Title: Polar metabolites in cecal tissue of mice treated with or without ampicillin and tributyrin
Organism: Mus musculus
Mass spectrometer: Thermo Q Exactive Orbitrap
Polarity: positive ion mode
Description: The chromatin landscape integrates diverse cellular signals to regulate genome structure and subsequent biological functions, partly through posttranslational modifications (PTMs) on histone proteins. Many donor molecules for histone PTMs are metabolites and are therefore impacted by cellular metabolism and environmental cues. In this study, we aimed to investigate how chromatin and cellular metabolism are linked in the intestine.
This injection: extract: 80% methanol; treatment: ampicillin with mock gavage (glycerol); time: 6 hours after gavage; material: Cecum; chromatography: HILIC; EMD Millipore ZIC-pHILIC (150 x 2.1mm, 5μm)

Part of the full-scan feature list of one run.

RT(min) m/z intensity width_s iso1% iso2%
11.47 146.081 4.7e6 13 6 -
11.50 187.108 1.4e6 13 - -
11.57 106.086 9.5e6 13 6 -
11.57 58.065 3.7e6 8 - -
11.57 59.073 1.2e6 10 - -
11.60 137.071 3.5e6 10 - -
11.60 163.110 2.6e6 17 - -
11.63 162.112 7.8e8 17 8 1
11.63 160.133 1.2e8 15 8 -
11.63 58.065 3.3e6 8 - -
11.63 72.985 2.2e6 17 - -
11.63 59.073 1.3e6 8 - -
11.66 72.986 1.3e6 12 - -
11.69 59.061 2.0e7 10 3 -
11.76 146.118 3.5e7 17 8 -
11.76 104.107 1.8e7 8 5 -
11.76 116.070 3.3e6 19 - -
11.76 144.982 1.1e6 10 - -
11.79 151.035 1.3e6 23 12 -
11.82 122.081 5.4e7 12 4 1
11.82 189.123 1.8e6 13 8 -
11.82 280.139 1.5e6 17 14 -
11.85 190.107 2.9e6 15 8 -
11.89 88.076 1.9e6 35 - -
11.98 167.049 3.2e6 17 5 4
12.01 224.113 3.8e6 17 9 2
12.11 118.086 2.9e7 19 5 -
12.11 104.070 1.5e7 31 4 1
12.11 212.095 1.2e7 29 7 4
12.11 205.068 7.5e6 15 7 1
12.11 100.076 2.2e6 17 4 -
12.11 134.081 1.4e6 40 7 96
12.11 86.060 1.4e6 29 - -
12.14 182.081 1.8e7 13 9 -
12.14 192.108 3.9e6 13 - -
12.14 165.055 2.1e6 13 10 -
12.17 139.050 4.0e6 25 6 -
12.17 277.089 2.0e6 12 11 -
12.17 256.082 1.9e6 17 11 -
12.17 368.128 1.9e6 19 18 4
12.17 164.128 1.8e6 10 9 -
12.17 103.086 1.1e6 10 - -
12.21 137.071 7.8e7 8 8 -
12.21 293.063 2.0e6 17 10 7
12.21 130.098 1.5e6 10 5 -
12.24 300.165 9.8e5 14 - -
12.30 76.076 1.1e6 14 3 -
12.37 117.066 3.3e6 21 - -
12.43 160.076 2.6e7 17 11 -
12.43 177.102 2.0e7 17 11 1
12.50 175.108 5.4e6 14 8 -
12.50 184.060 1.5e6 16 7 -
12.50 188.103 1.2e6 16 - -
12.54 467.251 9.9e5 12 25 4
12.56 170.092 3.5e6 14 7 -
12.56 173.092 1.0e6 18 - -
12.56 189.123 9.5e5 14 7 -
12.63 127.050 2.1e6 14 6 -
12.63 59.061 1.5e6 27 3 -
12.63 86.060 1.3e6 29 - -
12.63 188.092 1.0e6 12 8 -
12.76 174.087 2.8e6 19 7 -
12.82 276.192 2.4e6 12 14 -
12.86 280.092 6.8e6 10 8 2
12.86 296.066 5.4e6 10 7 6
12.89 362.084 1.4e6 15 8 -
12.92 537.195 8.9e6 11 18 3
12.92 553.169 4.2e6 11 18 9
12.92 526.198 2.0e6 9 50 -
12.95 104.107 4.8e6 19 - -
12.95 284.106 3.6e6 20 - -
12.95 261.605 2.0e6 11 - -
12.95 794.297 3.7e6 9 27 7
12.95 654.749 1.4e6 11 61 -
12.95 810.271 1.0e6 9 28 14
12.98 258.110 4.3e8 17 8 1
12.98 262.103 6.7e6 15 19 -
12.98 515.213 5.7e7 13 18 4
12.98 772.315 3.0e6 9 27 7
13.01 72.985 2.5e6 11 - -
13.02 523.198 2.2e6 15 17 4
13.05 646.282 4.7e6 11 25 5
13.07 389.179 1.4e7 15 12 -
13.08 777.351 9.8e5 11 31 7
13.10 134.083 1.1e6 26 - -
13.11 520.249 1.4e6 13 19 4
13.13 72.055 1.2e6 13 - -
13.14 651.318 1.5e6 13 26 6
13.16 230.096 3.8e6 26 - -
13.19 132.077 1.7e9 26 4 -
13.19 263.146 3.0e7 19 9 -
13.19 133.074 1.8e7 26 4 -
13.19 87.079 1.3e6 21 - -
13.23 72.985 3.6e6 23 - -
13.23 132.126 1.3e6 24 - -
13.23 525.285 1.5e6 13 19 3
13.29 118.086 2.9e6 21 - -
13.29 132.028 1.3e6 6 - -
13.29 72.055 1.1e6 11 - -
13.32 361.165 9.8e5 23 - -
13.38 217.130 2.1e6 13 - -
13.42 125.076 1.7e6 6 - -
13.42 129.066 1.6e6 13 - -
13.45 90.055 1.1e8 15 3 -
13.45 190.107 2.0e6 15 - -
13.48 120.065 7.2e7 15 4 1
13.48 102.055 1.1e7 15 4 -
13.48 168.077 3.3e6 11 10 -
13.48 94.062 1.6e6 13 - -
13.48 131.082 9.0e5 17 - -
13.51 74.060 5.8e6 15 4 -
13.51 125.076 3.2e6 11 - -
13.51 379.121 9.6e5 11 - -
13.54 112.087 1.2e6 36 - -
13.57 146.092 1.1e7 15 5 -
13.57 189.123 2.2e6 15 9 -
13.64 262.129 3.3e6 13 10 -
13.64 247.058 2.2e6 15 8 -
13.64 157.074 1.1e6 27 8 -
13.70 174.076 1.4e6 15 9 -
13.77 156.077 1.0e8 29 7 -
13.77 349.118 2.0e7 15 13 4
13.77 165.088 1.0e7 29 - -
13.77 110.027 8.2e6 15 2 5
13.77 110.071 6.0e6 29 - -
13.80 304.150 9.9e5 13 15 -
13.83 248.113 1.8e6 13 11 -
13.83 213.098 9.4e5 36 - -
13.83 204.087 9.1e5 13 12 -
13.86 322.107 2.0e6 13 10 3
13.86 176.103 1.0e6 17 9 -
13.92 87.044 5.2e6 15 4 -
13.92 86.060 5.1e6 19 4 -
13.92 252.108 2.8e6 17 9 -
13.92 206.152 1.4e6 23 28 -
13.92 266.123 1.1e6 17 12 -
13.96 104.070 2.8e7 19 4 -
13.96 234.097 1.5e6 17 9 -
14.02 225.123 6.5e6 15 14 -
14.02 118.086 4.8e6 818 - -
14.02 108.011 1.6e6 9 - -
14.05 72.986 9.3e5 19 - -
14.08 167.048 8.6e6 19 6 4
14.08 143.048 5.1e6 19 - -
14.08 127.021 1.6e6 19 - -
14.11 126.022 2.4e8 19 0 4
14.11 251.037 1.4e7 15 4 9
14.11 127.025 5.1e6 19 - -
14.11 376.051 1.9e6 15 - -
14.11 108.011 1.9e6 7 - -
14.12 501.066 4.3e6 11 12 17
14.12 626.081 2.4e6 11 19 23
14.12 751.095 1.0e6 15 24 27
14.12 574.095 9.8e5 15 19 4
14.14 147.076 2.6e8 21 6 1
14.14 130.050 7.8e7 21 5 1
14.14 84.044 1.0e7 21 4 -
14.14 101.071 4.2e6 23 4 -
14.14 171.076 2.8e6 23 - -
14.18 176.092 3.7e6 17 - -
14.18 148.073 2.0e6 23 - -
14.18 290.135 1.0e6 13 - -
14.18 72.986 1.0e6 11 - -
14.27 198.124 9.0e5 13 11 -
14.37 118.061 1.4e7 15 4 -
14.37 62.060 1.0e7 25 3 -
14.37 170.058 2.7e6 17 4 -
14.37 120.102 1.0e6 89 - -
14.43 100.112 1.1e6 104 - -
14.46 133.061 2.6e7 15 4 1
14.46 76.039 1.1e7 17 2 -
14.46 266.123 1.1e7 19 11 2
14.49 228.098 3.4e6 17 11 -
14.49 87.055 2.2e6 13 - -
14.59 88.076 1.9e6 109 - -
14.62 212.095 1.2e7 49 - -
14.62 227.114 9.3e5 15 11 -
14.65 144.618 1.2e6 20 - -
14.68 216.063 1.8e7 16 6 1
14.68 332.562 4.0e6 16 24 -
14.68 261.145 1.7e6 15 10 -
14.68 242.060 1.3e6 18 - -
14.68 198.053 1.2e6 16 6 -
14.68 664.117 2.4e7 14 25 19
14.68 690.113 9.6e5 16 22 -
14.71 542.068 1.0e6 16 19 4
14.74 106.050 2.4e7 18 3 1
14.74 123.055 6.8e6 22 7 -
14.74 60.045 2.2e6 18 - -
14.74 88.039 1.6e6 20 - -
14.77 176.103 1.2e8 16 7 1
14.77 159.076 3.5e7 16 7 1
14.77 348.070 1.2e7 16 10 2
14.77 295.114 4.7e6 20 10 2
14.77 113.071 2.2e6 16 5 -
14.77 136.062 1.1e6 33 7 -
14.78 768.122 2.0e6 16 25 8
14.78 605.288 1.5e6 22 64 -
14.80 177.100 1.2e6 16 8 -
14.80 70.065 1.0e6 13 5 -
14.80 116.070 9.8e5 37 7 -
14.89 399.144 2.2e6 24 - -
14.98 308.091 1.1e8 13 10 4
14.98 179.049 1.6e6 13 7 -
14.99 615.175 2.2e6 13 25 10
15.02 266.160 5.7e6 24 13 -
15.09 491.158 2.3e6 13 17 3
15.11 58.065 2.3e6 9 - -
15.17 184.073 4.1e8 23 5 1
15.17 367.139 1.3e7 13 12 3
15.17 185.071 1.5e6 21 - -
15.17 72.986 1.3e6 17 - -
15.17 86.096 9.0e5 28 - -
15.21 58.065 2.2e6 13 - -
15.24 262.051 1.3e6 35 - -
15.27 302.244 1.4e6 21 - -
15.27 152.124 1.4e6 19 - -
15.30 151.626 1.3e8 19 15 -
15.33 148.060 1.8e8 17 6 1
15.33 84.044 9.8e6 17 4 -
15.33 102.055 9.2e6 17 5 -
15.33 154.074 1.8e6 17 - -
15.36 130.050 2.3e7 17 5 -
15.36 72.986 1.1e6 13 - -
15.40 260.197 5.9e6 19 13 -
15.40 190.071 1.2e6 13 9 -
15.46 652.229 3.3e6 13 26 7
15.49 144.618 2.0e6 20 - -
15.52 132.113 1.2e6 26 - -
15.55 162.076 9.0e6 13 7 -
15.55 156.077 3.1e6 31 8 2
15.55 310.113 2.2e6 13 13 -
15.58 245.113 3.7e6 14 12 -
15.58 522.203 7.0e6 16 21 5
15.61 116.034 1.5e6 16 5 -
15.61 527.158 7.8e6 18 20 5
15.61 543.132 3.5e6 18 21 8
15.61 638.214 3.2e6 13 25 7
15.64 132.077 3.1e7 7 4 -
15.64 147.076 7.6e6 7 - -
15.64 258.110 3.9e6 7 - -
15.64 126.022 3.2e6 7 - -
15.64 176.103 2.1e6 7 - -
15.64 90.055 1.9e6 110 - -
15.64 120.065 9.6e5 34 - -
15.64 489.115 6.2e6 15 16 3
15.67 134.045 2.2e7 16 5 -
15.67 88.039 3.8e6 16 3 -
15.73 176.055 1.3e6 15 7 -
15.76 689.211 1.0e6 21 28 8
15.79 276.119 1.5e6 15 12 -
15.85 173.021 4.6e6 15 3 1
15.85 205.082 2.6e6 13 7 1
15.85 98.984 1.2e6 13 - -
15.89 231.098 1.7e6 15 10 -
15.98 233.150 7.1e6 15 11 1
16.05 191.066 1.2e6 15 8 -
16.08 203.150 5.0e6 21 8 7
16.08 428.037 2.1e6 17 11 -
16.11 639.073 2.2e6 15 18 4
16.15 634.115 3.7e6 13 16 4
16.17 212.043 1.0e8 15 4 1
16.17 132.077 1.3e7 20 4 -
16.17 423.079 9.2e6 13 8 3
16.17 204.087 1.1e6 17 9 -
16.17 213.040 1.0e6 13 - -
16.18 608.089 2.0e6 15 21 5
16.20 357.250 2.2e6 24 17 2
16.23 179.128 2.3e6 24 20 -
16.23 296.098 1.6e6 22 12 -
16.24 615.155 1.0e6 15 23 -
16.29 353.062 1.7e6 13 7 -
16.32 142.026 8.4e6 21 2 1
16.32 175.144 7.8e6 19 9 1
16.32 192.032 2.0e6 21 7 5
16.32 349.054 1.0e6 17 - -
16.35 114.066 2.3e7 73 4 -
16.42 242.642 4.4e6 17 21 -
16.42 373.245 1.1e6 19 20 3
16.42 187.126 1.1e6 19 - -
16.42 337.172 9.2e5 19 11 -
16.42 689.212 1.6e6 15 27 8
16.45 156.077 1.2e6 19 - -
16.55 161.128 4.5e6 14 7 -
16.58 338.076 1.1e6 19 9 -
16.77 212.095 1.3e7 170 - -
16.78 527.158 9.1e5 22 21 5
16.86 171.113 1.6e6 190 - -
16.87 522.203 2.7e6 18 21 6
16.89 189.160 1.4e7 18 9 -
16.90 487.166 1.8e6 16 22 6
16.92 205.118 1.7e6 14 10 -
16.93 684.255 2.1e7 16 28 8
16.93 689.210 4.9e6 22 28 8
16.93 505.176 3.2e6 16 20 5
16.93 705.184 2.2e6 22 27 13
17.07 104.070 7.8e6 173 - -
17.14 508.003 5.3e6 19 12 3
17.23 136.062 9.8e5 154 - -
17.23 291.130 9.1e5 15 11 -
17.26 213.098 1.0e6 170 - -
17.30 584.089 1.0e6 17 19 5
17.42 188.116 2.2e6 15 15 -
17.51 327.597 1.6e6 15 28 -
17.64 246.181 1.1e7 19 12 1
17.71 309.166 1.3e6 27 - -
17.74 277.103 1.4e6 16 11 -
17.87 263.087 1.3e6 14 9 -
17.91 537.100 1.3e6 16 42 -
17.91 746.099 9.2e5 16 24 7
18.10 60.056 2.2e7 46 1 -
18.13 84.911 2.5e6 23 - -
18.13 86.909 1.0e6 23 - -
18.16 471.219 1.1e7 13 21 4
18.19 161.128 1.3e7 21 8 -
18.19 144.102 1.1e6 19 9 -
18.19 651.115 4.0e6 11 26 19
18.25 307.083 6.3e6 15 22 -
18.26 613.159 2.2e7 17 25 10
18.26 509.174 5.1e6 7 19 7
18.31 250.051 4.7e6 19 8 8
18.66 94.929 2.4e7 27 - -
18.66 176.875 1.6e7 25 1 22
18.66 96.928 3.9e6 27 - -
18.66 122.924 2.3e6 29 - -
18.69 232.842 1.1e6 21 - -
18.85 160.901 8.4e6 15 1 15
18.89 200.894 9.9e5 13 - -
18.92 78.956 6.1e6 17 - -
18.95 144.927 1.1e7 15 1 7
18.98 184.920 1.4e6 15 - -
19.11 158.964 9.4e5 23 - -
19.14 90.977 7.1e6 25 1 -
19.14 62.982 6.6e6 25 - -
19.14 64.016 5.5e6 31 2 -
19.14 168.946 3.5e6 19 1 1
19.14 234.918 1.6e6 19 - -
19.17 128.953 2.6e7 21 - -
19.17 198.957 1.6e6 19 - -
19.17 196.941 1.4e6 21 - -
19.17 236.933 1.1e6 19 3 -
19.21 147.113 1.2e7 17 7 1
19.21 130.086 2.7e6 17 6 -
19.21 84.081 1.1e6 17 8 -
19.21 234.077 9.3e5 40 9 4
19.27 132.077 1.8e6 8 - -
19.62 175.119 5.9e7 29 7 -
19.62 185.127 7.2e6 29 - -
19.62 176.116 9.1e5 27 8 -
19.65 212.095 4.3e6 454 7 5
22.62 188.176 7.2e6 46 9 -
23.19 90.091 2.3e6 353 4 -
24.21 100.112 1.9e6 520 - -
24.91 74.096 9.1e5 615 - -
25.80 79.021 1.1e6 473 - -
25.80 102.128 9.6e5 592 - -
26.56 88.112 1.3e6 477 - -
26.93 276.196 1.4e6 18 17 2
